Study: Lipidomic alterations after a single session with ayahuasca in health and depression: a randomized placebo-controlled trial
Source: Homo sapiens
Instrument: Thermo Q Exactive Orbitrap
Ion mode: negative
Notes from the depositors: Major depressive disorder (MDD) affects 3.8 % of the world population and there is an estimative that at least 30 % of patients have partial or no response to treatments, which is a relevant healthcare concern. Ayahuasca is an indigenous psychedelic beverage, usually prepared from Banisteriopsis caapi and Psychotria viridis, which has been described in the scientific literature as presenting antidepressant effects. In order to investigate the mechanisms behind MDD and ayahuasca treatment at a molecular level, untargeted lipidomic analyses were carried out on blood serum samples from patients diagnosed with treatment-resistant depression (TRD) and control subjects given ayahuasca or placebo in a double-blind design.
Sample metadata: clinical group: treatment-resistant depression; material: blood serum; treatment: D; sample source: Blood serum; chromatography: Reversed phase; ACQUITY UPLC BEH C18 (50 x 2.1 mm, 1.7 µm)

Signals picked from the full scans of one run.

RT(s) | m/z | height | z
514 | 357.192 | 2.0e5 | -
514 | 408.286 | 1.9e5 | -
514 | 433.317 | 1.5e5 | -
514 | 287.044 | 1.5e5 | -
514 | 356.965 | 1.4e5 | -
514 | 156.005 | 1.4e5 | -
514 | 131.071 | 1.2e5 | -
514 | 314.980 | 1.2e5 | -
515 | 373.186 | 2.3e5 | -
515 | 442.979 | 1.7e5 | -
515 | 519.349 | 1.7e5 | -
516 | 273.134 | 2.2e5 | -
516 | 423.259 | 1.3e5 | -
516 | 168.030 | 1.2e5 | -
516 | 270.252 | 2.6e5 | -
516 | 387.330 | 1.8e5 | -
516 | 495.442 | 1.5e5 | -
517 | 173.082 | 1.8e5 | -
517 | 257.240 | 1.3e5 | -
517 | 474.853 | 1.1e5 | -
518 | 137.027 | 3.2e5 | -
518 | 431.228 | 1.7e5 | -
518 | 171.066 | 1.6e5 | -
518 | 141.062 | 1.5e5 | -
518 | 300.081 | 1.3e5 | -
518 | 269.013 | 1.0e5 | -
518 | 215.129 | 2.8e5 | -
518 | 237.993 | 2.2e5 | -
518 | 180.066 | 1.9e5 | -
518 | 441.018 | 1.9e5 | -
518 | 196.994 | 1.6e5 | -
518 | 529.269 | 1.3e5 | -
519 | 421.309 | 4.2e5 | -
519 | 291.007 | 1.7e5 | -
519 | 293.891 | 1.4e5 | -
520 | 242.176 | 3.4e5 | -
520 | 437.025 | 2.3e5 | -
520 | 661.550 | 1.3e5 | -
520 | 481.321 | 1.2e5 | -
520 | 194.989 | 1.0e5 | -
521 | 391.305 | 3.7e5 | -
521 | 200.174 | 1.9e5 | -
521 | 532.287 | 1.8e5 | -
521 | 360.017 | 1.6e5 | -
521 | 213.015 | 1.6e5 | -
521 | 301.010 | 1.4e5 | -
521 | 274.962 | 1.4e5 | -
521 | 401.218 | 2.2e5 | -
521 | 693.301 | 1.7e5 | -
521 | 173.046 | 1.6e5 | -
521 | 283.155 | 1.5e5 | -
522 | 547.296 | 3.5e5 | -
522 | 116.328 | 3.3e5 | -
522 | 297.280 | 3.2e5 | -
522 | 793.568 | 2.9e5 | -
522 | 846.620 | 2.7e5 | -
522 | 621.208 | 2.5e5 | -
522 | 465.235 | 2.1e5 | -
522 | 495.318 | 1.8e5 | -
522 | 592.321 | 1.8e5 | -
522 | 731.605 | 1.6e5 | -
522 | 375.166 | 1.4e5 | -
522 | 141.024 | 1.2e5 | -
523 | 563.275 | 3.3e5 | -
523 | 839.574 | 2.9e5 | -
523 | 509.334 | 1.9e5 | -
523 | 227.165 | 1.8e5 | -
523 | 841.577 | 1.8e5 | -
523 | 465.570 | 4.9e5 | -
523 | 641.261 | 4.0e5 | -
523 | 317.160 | 2.5e5 | -
523 | 605.250 | 2.4e5 | -
523 | 211.134 | 2.0e5 | -
523 | 257.140 | 1.8e5 | -
523 | 141.061 | 1.8e5 | -
523 | 127.996 | 1.5e5 | -
524 | 466.344 | 5.4e5 | -
524 | 531.285 | 5.3e5 | -
524 | 497.316 | 4.8e5 | -
524 | 372.304 | 4.5e5 | -
524 | 565.268 | 4.4e5 | 1
524 | 381.337 | 2.9e5 | -
524 | 633.494 | 1.8e5 | -
524 | 127.040 | 1.8e5 | -
524 | 543.321 | 1.8e5 | -
524 | 429.212 | 1.7e5 | -
525 | 375.293 | 4.8e5 | -
525 | 465.033 | 4.3e5 | -
525 | 172.142 | 2.6e5 | -
525 | 479.306 | 2.1e5 | -
525 | 415.233 | 2.1e5 | -
525 | 371.170 | 2.0e5 | -
525 | 411.348 | 1.9e5 | -
525 | 116.080 | 1.8e5 | -
525 | 588.307 | 1.6e5 | -
525 | 361.187 | 1.6e5 | -
525 | 173.118 | 1.5e5 | -
526 | 542.300 | 4.3e5 | -
526 | 141.022 | 3.7e5 | -
526 | 715.286 | 2.8e5 | -
526 | 549.295 | 2.5e5 | -
526 | 434.932 | 2.4e5 | -
526 | 168.020 | 2.3e5 | -
526 | 428.915 | 1.3e5 | -
526 | 640.265 | 3.7e5 | -
526 | 264.160 | 2.4e5 | -
526 | 271.119 | 2.0e5 | -
526 | 687.542 | 1.8e5 | -
526 | 433.317 | 1.8e5 | -
526 | 157.050 | 1.7e5 | -
526 | 327.145 | 1.4e5 | -
527 | 591.317 | 4.9e5 | -
527 | 318.037 | 3.6e5 | -
527 | 671.296 | 3.5e5 | -
527 | 967.552 | 3.3e5 | 1
527 | 586.334 | 2.9e5 | -
527 | 285.271 | 2.7e5 | -
527 | 731.477 | 2.7e5 | -
527 | 199.098 | 2.4e5 | -
527 | 156.981 | 2.3e5 | -
527 | 473.282 | 2.3e5 | -
527 | 116.453 | 1.6e5 | -
528 | 391.316 | 3.9e5 | -
528 | 595.276 | 3.9e5 | -
528 | 580.339 | 3.3e5 | -
528 | 139.007 | 2.4e5 | -
528 | 637.306 | 2.3e5 | -
528 | 126.987 | 1.4e5 | -
529 | 465.042 | 6.0e5 | -
529 | 561.326 | 2.4e5 | -
529 | 446.261 | 2.3e5 | -
529 | 548.297 | 2.2e5 | -
529 | 532.286 | 2.2e5 | -
529 | 125.097 | 2.1e5 | -
529 | 140.972 | 2.1e5 | -
529 | 183.033 | 1.5e5 | -
529 | 465.581 | 4.7e5 | -
529 | 137.027 | 4.2e5 | -
529 | 228.205 | 3.0e5 | -
529 | 581.515 | 2.4e5 | -
529 | 288.909 | 2.3e5 | -
529 | 345.155 | 1.9e5 | -
530 | 676.292 | 2.8e5 | -
530 | 267.233 | 1.7e5 | -
530 | 243.160 | 1.3e5 | -
531 | 693.247 | 3.9e5 | -
531 | 625.287 | 3.5e5 | -
531 | 616.272 | 3.1e5 | -
531 | 558.302 | 3.0e5 | -
531 | 911.565 | 2.7e5 | -
531 | 369.301 | 2.7e5 | -
531 | 628.344 | 2.3e5 | -
531 | 425.364 | 2.3e5 | -
531 | 657.370 | 2.2e5 | -
531 | 517.301 | 2.0e5 | -
531 | 585.276 | 1.8e5 | -
531 | 717.462 | 1.8e5 | -
531 | 271.228 | 1.8e5 | -
531 | 300.082 | 1.3e5 | -
531 | 241.144 | 2.4e5 | -
531 | 201.077 | 2.3e5 | -
531 | 203.029 | 2.3e5 | -
531 | 466.043 | 2.0e5 | -
531 | 551.343 | 1.9e5 | -
531 | 629.339 | 1.9e5 | -
531 | 224.993 | 1.7e5 | -
532 | 487.290 | 3.7e5 | -
532 | 417.341 | 3.6e5 | -
532 | 217.015 | 3.2e5 | -
532 | 248.080 | 2.6e5 | -
532 | 351.220 | 1.8e5 | -
532 | 199.134 | 1.7e5 | -
532 | 364.986 | 1.6e5 | -
532 | 215.165 | 1.4e5 | -
533 | 839.574 | 2.5e5 | -
533 | 465.244 | 2.5e5 | -
533 | 621.262 | 1.8e5 | -
533 | 319.034 | 1.7e5 | -
533 | 194.989 | 1.7e5 | -
533 | 396.983 | 1.6e5 | -
533 | 239.129 | 1.6e5 | -
533 | 325.311 | 4.6e5 | -
533 | 216.992 | 4.1e5 | -
533 | 515.281 | 3.2e5 | -
533 | 187.098 | 2.9e5 | -
533 | 522.238 | 2.9e5 | -
533 | 259.119 | 2.4e5 | -
533 | 693.301 | 2.3e5 | -
533 | 123.902 | 2.2e5 | -
533 | 127.076 | 2.2e5 | -
533 | 116.579 | 2.0e5 | -
533 | 112.982 | 1.9e5 | -
533 | 373.186 | 1.5e5 | -
534 | 360.017 | 2.2e5 | -
534 | 327.254 | 1.7e5 | -
534 | 283.155 | 1.6e5 | -
534 | 162.020 | 1.5e5 | -
534 | 225.113 | 1.5e5 | -
535 | 563.275 | 5.1e5 | -
535 | 465.034 | 4.8e5 | -
535 | 697.327 | 4.4e5 | 1
535 | 525.309 | 4.0e5 | -
535 | 445.267 | 3.9e5 | -
535 | 544.231 | 3.6e5 | -
535 | 519.349 | 3.0e5 | -
535 | 466.265 | 2.8e5 | -
535 | 357.192 | 2.5e5 | -
535 | 567.224 | 2.5e5 | -
535 | 146.969 | 1.9e5 | -
535 | 301.165 | 1.7e5 | -
535 | 393.171 | 1.7e5 | -
535 | 510.354 | 1.6e5 | -
535 | 773.533 | 1.6e5 | -
536 | 602.310 | 5.1e5 | -
536 | 116.204 | 2.1e5 | -
536 | 479.306 | 1.9e5 | -
536 | 264.946 | 1.5e5 | -
536 | 127.997 | 1.4e5 | -
536 | 200.174 | 1.2e5 | -
536 | 557.300 | 5.6e5 | -
536 | 433.316 | 1.9e5 | -
536 | 213.015 | 1.7e5 | -
537 | 454.292 | 4.5e5 | -
537 | 463.328 | 2.7e5 | -
537 | 401.218 | 2.2e5 | -
537 | 520.352 | 1.6e5 | -
537 | 217.089 | 1.5e5 | -
537 | 202.997 | 1.5e5 | -
537 | 141.024 | 1.4e5 | -
537 | 159.103 | 1.4e5 | -
538 | 137.027 | 4.1e5 | -
538 | 216.992 | 3.9e5 | -
538 | 145.087 | 1.7e5 | -
538 | 418.913 | 1.4e5 | -
538 | 183.033 | 1.3e5 | -
538 | 465.431 | 4.6e5 | -
538 | 407.294 | 2.0e5 | -
539 | 331.140 | 2.4e5 | -
539 | 215.010 | 2.4e5 | -
539 | 319.034 | 2.1e5 | -
539 | 197.963 | 1.8e5 | -
539 | 189.980 | 1.8e5 | -
539 | 411.348 | 1.7e5 | -
540 | 304.964 | 3.2e5 | -
540 | 605.250 | 2.9e5 | -
540 | 548.298 | 2.5e5 | -
540 | 333.155 | 2.4e5 | -
540 | 146.025 | 2.1e5 | -
540 | 485.213 | 2.0e5 | -
540 | 155.108 | 1.8e5 | -
541 | 228.045 | 2.6e5 | -
541 | 203.991 | 2.1e5 | -
541 | 259.118 | 1.6e5 | -
541 | 141.053 | 1.3e5 | -
541 | 217.014 | 3.7e5 | -
541 | 567.224 | 2.5e5 | -
541 | 118.918 | 2.1e5 | -
541 | 203.029 | 1.9e5 | -
541 | 619.325 | 1.8e5 | -
541 | 629.301 | 1.8e5 | -
541 | 466.570 | 1.3e5 | -
541 | 298.247 | 1.3e5 | -
542 | 480.325 | 4.7e5 | -
542 | 855.591 | 3.6e5 | -
542 | 466.576 | 2.5e5 | -
542 | 677.291 | 2.2e5 | -
542 | 778.587 | 2.0e5 | -
542 | 375.239 | 1.6e5 | -
542 | 234.158 | 1.5e5 | -
542 | 390.914 | 1.4e5 | -
543 | 495.337 | 5.3e5 | -
543 | 465.583 | 3.9e5 | -
543 | 694.248 | 3.3e5 | -
543 | 597.217 | 3.1e5 | -
543 | 637.305 | 3.0e5 | -
543 | 603.306 | 2.8e5 | -
543 | 441.018 | 2.6e5 | -
543 | 541.347 | 2.2e5 | -
543 | 508.480 | 2.2e5 | -
543 | 300.263 | 2.1e5 | -
543 | 466.040 | 2.0e5 | -
543 | 101.061 | 2.0e5 | -
543 | 209.969 | 1.9e5 | -
543 | 256.946 | 1.8e5 | -
543 | 664.321 | 1.7e5 | -
543 | 853.535 | 1.7e5 | -
543 | 391.305 | 1.6e5 | -
543 | 241.181 | 1.6e5 | -
543 | 229.144 | 1.5e5 | -
543 | 415.233 | 1.4e5 | -
543 | 361.187 | 1.4e5 | -
543 | 176.981 | 1.1e5 | -
543 | 285.207 | 3.0e5 | -
543 | 647.511 | 2.6e5 | -
543 | 113.061 | 2.3e5 | -
543 | 216.917 | 2.1e5 | -
543 | 403.197 | 1.6e5 | -
543 | 364.985 | 1.5e5 | -
544 | 547.296 | 4.4e5 | -
544 | 234.976 | 2.2e5 | -
544 | 203.029 | 2.0e5 | -
544 | 271.228 | 2.0e5 | -
544 | 180.067 | 1.7e5 | -
544 | 302.999 | 1.7e5 | -
545 | 125.097 | 1.2e5 | -
545 | 257.103 | 1.9e5 | -
545 | 140.972 | 1.7e5 | -
545 | 217.108 | 1.6e5 | -
545 | 127.997 | 1.3e5 | -
545 | 364.889 | 1.3e5 | -
545 | 301.011 | 1.2e5 | -
546 | 336.910 | 1.7e5 | -
546 | 280.974 | 1.3e5 | -
547 | 141.023 | 2.8e5 | -
547 | 476.985 | 2.1e5 | -
547 | 301.165 | 1.9e5 | -
547 | 411.348 | 1.8e5 | -
547 | 213.113 | 1.4e5 | -
548 | 509.359 | 5.6e5 | -
548 | 216.992 | 4.0e5 | -
548 | 466.282 | 3.9e5 | -
548 | 691.340 | 2.2e5 | -
548 | 227.165 | 2.2e5 | -
548 | 241.145 | 2.0e5 | -
548 | 227.129 | 1.8e5 | -
548 | 532.287 | 1.8e5 | -
548 | 621.263 | 1.8e5 | -
548 | 357.192 | 1.7e5 | -
548 | 211.134 | 1.5e5 | -
548 | 387.330 | 1.3e5 | -
548 | 200.945 | 1.3e5 | -
548 | 582.377 | 5.0e5 | 1
548 | 203.030 | 2.1e5 | -
548 | 243.160 | 1.9e5 | -
548 | 283.155 | 1.3e5 | -
548 | 433.316 | 1.3e5 | -
548 | 156.981 | 1.2e5 | -
549 | 369.301 | 2.3e5 | -
549 | 375.203 | 1.9e5 | -
549 | 301.077 | 1.9e5 | -
549 | 396.983 | 1.8e5 | -
549 | 183.033 | 1.6e5 | -
550 | 255.124 | 1.7e5 | -
550 | 407.265 | 1.7e5 | -
550 | 173.118 | 1.6e5 | -
550 | 846.621 | 1.6e5 | -
550 | 221.999 | 1.2e5 | -
551 | 339.327 | 4.3e5 | -
551 | 360.017 | 2.4e5 | -
551 | 681.301 | 2.4e5 | -
551 | 549.295 | 2.2e5 | -
551 | 264.946 | 1.7e5 | -
551 | 282.252 | 1.7e5 | -
551 | 370.869 | 1.4e5 | -
551 | 162.020 | 1.0e5 | -
551 | 446.260 | 1.9e5 | -
551 | 270.252 | 1.7e5 | -
551 | 365.343 | 1.7e5 | -
551 | 617.268 | 1.6e5 | -
551 | 516.283 | 1.4e5 | -
552 | 465.569 | 3.3e5 | -
552 | 579.535 | 2.4e5 | -
552 | 686.568 | 2.0e5 | -
552 | 276.931 | 1.3e5 | -
553 | 465.253 | 3.2e5 | -
553 | 445.267 | 2.7e5 | -
553 | 457.998 | 2.0e5 | -
553 | 826.597 | 1.9e5 | -
553 | 197.309 | 1.3e5 | -
553 | 217.013 | 3.8e5 | -
553 | 460.330 | 2.9e5 | -
553 | 300.081 | 2.1e5 | -
553 | 485.213 | 1.9e5 | -
553 | 333.156 | 1.3e5 | -
553 | 509.316 | 1.1e5 | -
554 | 173.082 | 1.6e5 | -
554 | 127.996 | 1.3e5 | -
555 | 465.581 | 2.8e5 | -
555 | 241.181 | 1.5e5 | -
555 | 359.208 | 1.2e5 | -
555 | 563.282 | 2.2e5 | -
555 | 243.160 | 2.0e5 | -
555 | 242.176 | 1.9e5 | -
555 | 371.170 | 1.9e5 | -
555 | 486.311 | 1.8e5 | -
555 | 156.998 | 1.8e5 | -
555 | 217.090 | 1.4e5 | -
555 | 331.176 | 1.3e5 | -
555 | 327.254 | 1.3e5 | -
555 | 378.984 | 1.3e5 | -
556 | 863.565 | 4.7e5 | -
556 | 157.050 | 1.9e5 | -
556 | 118.918 | 1.8e5 | -
556 | 343.176 | 1.7e5 | -
556 | 127.040 | 1.5e5 | -
556 | 221.067 | 1.2e5 | -
557 | 642.542 | 2.0e5 | -
557 | 245.103 | 1.3e5 | -
557 | 356.965 | 1.2e5 | -
558 | 381.373 | 3.1e5 | -
